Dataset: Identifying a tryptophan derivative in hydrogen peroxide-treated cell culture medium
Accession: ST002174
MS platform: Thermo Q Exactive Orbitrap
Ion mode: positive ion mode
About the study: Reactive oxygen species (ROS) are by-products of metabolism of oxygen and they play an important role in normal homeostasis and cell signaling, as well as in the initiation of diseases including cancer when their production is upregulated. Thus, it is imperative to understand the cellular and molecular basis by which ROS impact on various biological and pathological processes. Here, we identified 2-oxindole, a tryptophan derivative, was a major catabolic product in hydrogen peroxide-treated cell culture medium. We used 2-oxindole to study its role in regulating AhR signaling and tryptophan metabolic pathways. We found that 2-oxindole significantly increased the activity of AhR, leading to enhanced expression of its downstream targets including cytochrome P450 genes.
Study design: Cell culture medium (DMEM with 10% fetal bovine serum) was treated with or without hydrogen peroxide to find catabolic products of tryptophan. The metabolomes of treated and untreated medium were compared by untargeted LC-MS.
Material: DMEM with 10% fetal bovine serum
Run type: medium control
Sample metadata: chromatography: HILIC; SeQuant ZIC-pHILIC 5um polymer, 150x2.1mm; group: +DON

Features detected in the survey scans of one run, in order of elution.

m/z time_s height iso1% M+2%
387.041 176 1.8e5 - -
286.179 176 1.5e5 - -
288.194 176 1.4e5 - -
327.336 176 1.4e5 - -
331.107 176 1.3e5 - -
311.163 176 1.2e5 - -
177.113 177 4.1e5 - -
367.268 177 3.7e5 - -
300.064 177 3.5e5 - -
330.115 177 3.4e5 - -
404.060 177 2.6e5 - -
485.357 177 2.2e5 - -
360.977 177 2.2e5 - -
364.189 177 1.9e5 - -
86.599 177 1.9e5 - -
456.315 177 1.8e5 - -
272.221 177 1.7e5 - -
628.381 177 1.7e5 61 -
420.200 177 1.6e5 - -
260.164 177 1.6e5 - -
409.161 177 1.4e5 - -
672.407 177 1.3e5 - -
84.881 177 1.3e5 - -
309.205 177 1.3e5 - -
265.143 177 1.2e5 - -
314.137 177 1.2e5 - -
237.148 177 1.1e5 - -
123.117 177 1.1e5 - -
293.164 177 1.0e5 - -
345.195 177 9.6e4 - -
265.179 177 9.3e4 - -
137.096 177 8.7e4 - -
359.987 179 3.9e5 - -
272.185 179 3.8e5 - -
328.153 179 3.6e5 - -
218.066 179 3.6e5 - -
510.354 179 3.6e5 - -
544.338 179 3.4e5 30 -
253.979 179 2.5e5 - -
235.132 179 2.4e5 - -
267.061 179 2.1e5 - -
244.226 179 2.1e5 - -
546.353 179 1.9e5 - -
225.148 179 1.9e5 - -
584.355 179 1.8e5 57 -
214.180 179 1.8e5 - -
291.185 179 1.7e5 - -
251.127 179 1.7e5 - -
650.394 179 1.6e5 - -
211.169 179 1.5e5 - -
269.174 179 1.5e5 - -
480.344 179 1.4e5 - -
215.157 179 1.4e5 - -
272.131 179 1.3e5 - -
121.101 179 1.3e5 - -
364.232 179 1.2e5 - -
78.778 179 1.2e5 - -
274.164 179 1.1e5 - -
510.390 179 1.0e5 - -
426.357 179 9.6e4 - -
281.174 179 8.0e4 - -
255.158 181 3.7e5 - -
398.274 181 3.2e5 - -
300.252 181 3.1e5 - -
267.185 181 3.1e5 - -
276.138 181 2.7e5 - -
207.159 181 2.4e5 - -
508.375 181 2.0e5 - -
286.310 181 1.8e5 - -
606.368 181 1.7e5 71 -
361.985 181 1.6e5 - -
269.098 181 1.6e5 - -
562.342 181 1.5e5 - -
260.076 181 1.5e5 - -
216.138 181 1.4e5 - -
195.138 181 1.3e5 - -
502.291 181 1.2e5 - -
400.289 181 1.2e5 - -
568.338 181 1.2e5 - -
274.200 181 1.1e5 - -
242.174 181 1.1e5 - -
197.153 181 1.0e5 - -
480.307 181 1.0e5 - -
200.201 181 1.0e5 - -
113.060 181 9.9e4 - -
466.328 181 9.6e4 - -
242.211 181 9.0e4 - -
498.345 183 2.9e5 - -
482.359 183 2.6e5 - -
274.083 183 2.6e5 - -
304.180 183 2.2e5 - -
200.164 183 2.0e5 - -
400.341 183 1.9e5 - -
225.256 183 1.7e5 - -
239.163 183 1.6e5 - -
257.056 183 1.6e5 - -
540.328 183 1.5e5 67 -
449.384 183 1.3e5 - -
310.103 183 1.2e5 - -
311.205 183 1.2e5 - -
325.248 183 8.9e4 - -
149.060 185 2.3e5 - -
267.158 185 1.8e5 - -
218.153 185 1.5e5 - -
224.127 185 1.2e5 - -
163.133 187 2.6e5 - -
187.144 187 2.5e5 - -
285.093 187 2.4e5 - -
239.030 187 2.3e5 - -
298.185 187 1.8e5 - -
211.096 187 1.8e5 - -
319.179 187 1.6e5 - -
268.211 187 1.5e5 - -
225.134 187 1.5e5 - -
251.163 187 1.4e5 - -
206.117 187 1.2e5 - -
307.180 187 1.2e5 - -
556.396 187 1.1e5 - -
223.132 187 1.1e5 - -
336.200 187 8.2e4 - -
230.247 188 3.8e5 - -
520.330 188 3.7e5 - -
123.081 188 3.6e5 - -
240.180 188 3.6e5 - -
437.347 188 3.2e5 - -
371.325 188 3.1e5 - -
494.323 188 2.8e5 - -
171.107 188 2.8e5 - -
482.323 188 2.7e5 - -
564.358 188 2.3e5 - -
270.112 188 2.2e5 - -
518.319 188 2.0e5 - -
260.185 188 1.8e5 - -
97.065 188 1.7e5 - -
325.221 188 1.7e5 - -
395.337 188 1.7e5 - -
608.384 188 1.5e5 - -
169.133 188 1.4e5 - -
246.169 188 1.4e5 - -
314.216 188 1.4e5 - -
181.122 188 1.4e5 - -
193.122 188 1.4e5 - -
241.143 188 1.3e5 - -
604.353 188 1.3e5 - -
342.247 188 1.3e5 - -
186.148 188 1.2e5 - -
290.268 188 1.2e5 - -
357.955 188 1.1e5 - -
219.061 188 1.1e5 - -
204.101 188 8.8e4 - -
99.081 188 8.7e4 - -
474.290 188 8.1e4 - -
360.059 189 3.8e5 - -
216.195 189 3.6e5 - -
211.132 189 2.1e5 - -
425.311 189 1.9e5 - -
468.307 189 1.8e5 - -
278.159 189 1.4e5 - -
253.143 189 9.5e4 - -
281.195 189 9.2e4 - -
272.773 189 7.7e4 - -
207.988 189 5.9e4 - -
130.032 191 4.2e5 - -
224.019 191 3.8e5 - -
218.138 191 3.2e5 - -
253.164 191 3.1e5 - -
323.205 191 3.0e5 - -
257.106 191 2.9e5 - -
214.156 191 2.7e5 - -
295.056 191 2.6e5 - -
204.138 191 2.5e5 - -
234.148 191 2.4e5 - -
192.101 191 2.3e5 - -
198.185 191 2.2e5 - -
237.169 191 1.6e5 - -
172.146 191 1.6e5 - -
144.102 191 1.5e5 - -
516.300 191 1.3e5 - -
204.123 191 1.2e5 - -
560.326 191 1.2e5 - -
169.122 191 1.2e5 - -
227.164 191 1.0e5 - -
302.304 191 9.5e4 - -
232.133 191 8.2e4 - -
255.007 191 8.2e4 - -
257.221 191 7.6e4 - -
324.201 191 7.6e4 - -
86.006 191 7.3e4 - -
196.133 191 5.2e4 - -
220.144 192 3.1e5 - -
336.119 192 3.1e5 - -
253.045 192 2.1e5 - -
203.084 192 2.0e5 - -
289.247 192 1.5e5 - -
227.127 192 1.4e5 - -
89.071 192 1.4e5 - -
266.172 192 1.3e5 - -
200.085 192 1.2e5 - -
190.122 192 1.1e5 - -
218.081 192 1.1e5 - -
472.274 192 1.1e5 - -
205.122 192 9.6e4 - -
202.180 192 8.1e4 - -
198.058 192 7.8e4 - -
233.095 192 7.7e4 - -
90.055 192 7.6e4 - -
241.190 192 7.6e4 - -
263.138 192 7.5e4 - -
194.154 192 7.2e4 - -
294.154 194 3.3e5 - -
330.947 194 3.2e5 - -
176.070 194 2.0e5 - -
217.118 194 1.8e5 - -
207.112 194 1.8e5 - -
115.087 194 1.5e5 - -
240.231 194 1.4e5 - -
237.123 194 1.3e5 - -
237.014 194 1.3e5 - -
276.180 194 1.1e5 - -
284.068 194 1.0e5 - -
228.101 194 1.0e5 - -
228.105 194 1.0e5 - -
279.169 194 1.0e5 - -
371.253 194 8.7e4 - -
187.132 194 6.7e4 - -
333.953 194 5.5e4 - -
268.174 195 1.6e5 - -
157.097 195 1.5e5 - -
332.946 195 1.2e5 - -
371.226 195 1.1e5 - -
227.138 195 9.6e4 - -
179.118 195 9.4e4 - -
161.074 195 9.2e4 - -
243.169 195 8.3e4 - -
208.133 195 7.8e4 - -
264.206 195 7.4e4 - -
428.248 195 7.1e4 - -
117.091 197 2.0e5 - -
247.153 197 1.7e5 - -
229.118 197 1.5e5 - -
228.116 197 9.2e4 - -
194.096 197 7.5e4 - -
165.102 197 7.4e4 - -
188.164 197 6.8e4 - -
245.185 199 3.8e5 - -
128.107 199 3.6e5 - -
248.127 199 2.4e5 - -
220.133 199 2.0e5 - -
211.144 199 1.9e5 - -
131.118 199 1.9e5 - -
136.087 199 1.5e5 - -
182.081 199 1.4e5 - -
326.216 199 1.1e5 - -
221.133 199 9.7e4 - -
309.190 199 8.2e4 - -
240.159 199 7.8e4 - -
249.132 199 7.6e4 - -
190.089 199 7.5e4 - -
236.127 199 6.9e4 - -
168.102 199 4.7e4 - -
93.070 199 4.6e4 - -
256.096 200 3.9e5 - -
156.102 200 3.7e5 - -
182.057 200 3.1e5 - -
185.117 200 3.0e5 - -
215.127 200 2.0e5 - -
211.122 200 1.9e5 - -
256.705 200 1.7e5 - -
190.107 200 1.5e5 - -
155.106 200 1.5e5 - -
271.175 200 1.4e5 - -
115.076 200 1.4e5 - -
331.955 200 1.3e5 - -
114.055 200 1.2e5 - -
72.045 200 1.2e5 - -
232.154 200 1.1e5 - -
238.035 200 1.1e5 - -
266.159 200 9.5e4 - -
145.043 200 8.7e4 - -
280.174 200 8.4e4 - -
197.003 200 8.1e4 - -
286.143 200 7.3e4 - -
248.148 200 7.0e4 - -
271.153 200 6.9e4 - -
220.154 200 6.7e4 - -
356.278 200 5.0e4 - -
157.085 200 5.0e4 - -
167.106 202 3.8e5 - -
212.139 202 3.5e5 - -
190.143 202 3.5e5 - -
326.197 202 3.2e5 - -
323.169 202 3.1e5 - -
101.071 202 3.0e5 - -
195.114 202 3.0e5 - -
84.056 202 2.9e5 - -
197.117 202 2.6e5 - -
208.096 202 2.6e5 - -
282.190 202 2.3e5 - -
225.998 202 2.2e5 - -
229.085 202 2.2e5 - -
233.138 202 2.1e5 - -
109.101 202 2.1e5 - -
95.086 202 1.9e5 - -
111.117 202 1.9e5 - -
270.154 202 1.6e5 - -
260.148 202 1.6e5 - -
453.342 202 1.5e5 - -
383.733 202 1.4e5 45 -
244.153 202 1.4e5 - -
213.111 202 1.3e5 - -
179.106 202 1.3e5 - -
154.097 202 1.3e5 - -
290.159 202 1.3e5 - -
158.117 202 1.3e5 - -
348.310 202 1.3e5 - -
218.103 202 1.3e5 - -
390.226 202 1.3e5 - -
225.112 202 1.2e5 - -
228.159 202 1.2e5 - -
257.148 202 1.1e5 - -
185.092 202 1.1e5 - -
139.112 202 1.1e5 - -
199.132 202 1.1e5 - -
243.122 202 1.0e5 - -
136.075 202 1.0e5 - -
315.263 202 9.8e4 - -
292.174 202 9.6e4 - -
85.077 202 9.0e4 - -
199.144 202 8.8e4 - -
111.081 202 8.7e4 - -
201.134 202 8.6e4 - -
250.164 202 8.4e4 - -
243.144 202 8.1e4 - -
135.117 202 8.1e4 - -
173.117 202 7.4e4 - -
258.112 202 7.3e4 - -
107.086 202 7.2e4 - -
119.086 202 7.0e4 - -
257.137 202 6.9e4 - -
170.117 202 6.7e4 - -
195.101 202 6.6e4 - -
200.128 202 6.3e4 - -
111.044 202 5.6e4 - -
113.060 202 5.4e4 - -
86.097 202 4.9e4 - -
229.154 203 3.8e5 - -
261.130 203 3.5e5 - -
116.071 203 3.5e5 - -
230.149 203 3.3e5 - -
231.170 203 3.2e5 - -
251.148 203 2.7e5 - -
340.195 203 2.7e5 - -
402.211 203 2.6e5 - -
180.101 203 2.6e5 - -
342.263 203 2.5e5 - -
236.149 203 2.2e5 - -
161.128 203 2.1e5 - -
272.159 203 1.9e5 - -
234.133 203 1.9e5 - -
169.086 203 1.9e5 - -
173.128 203 1.8e5 - -
165.091 203 1.8e5 - -
125.071 203 1.7e5 - -
364.195 203 1.6e5 - -
199.096 203 1.6e5 - -
141.091 203 1.6e5 - -
221.137 203 1.6e5 - -
219.076 203 1.5e5 - -
202.086 203 1.5e5 - -
202.143 203 1.4e5 - -
153.091 203 1.3e5 - -
151.123 203 1.3e5 - -
340.258 203 1.3e5 - -
244.165 203 1.2e5 - -
245.137 203 1.2e5 - -
171.101 203 1.2e5 - -
213.123 203 1.2e5 - -
222.133 203 1.1e5 - -
184.133 203 1.1e5 - -
282.136 203 1.1e5 - -
196.096 203 1.0e5 - -
179.127 203 1.0e5 - -
216.122 203 9.2e4 - -
219.112 203 9.1e4 - -
188.128 203 9.0e4 - -
218.095 203 9.0e4 - -
246.133 203 8.6e4 - -
188.139 203 8.3e4 - -
284.146 203 8.3e4 - -
187.096 203 8.0e4 - -
201.159 203 7.8e4 - -
127.074 203 7.6e4 - -
205.169 203 7.5e4 - -
264.079 203 7.5e4 - -
83.050 203 7.2e4 - -
125.096 203 7.0e4 - -
128.071 203 6.9e4 - -
242.174 203 6.9e4 - -
185.128 203 6.5e4 - -
210.112 203 6.4e4 - -
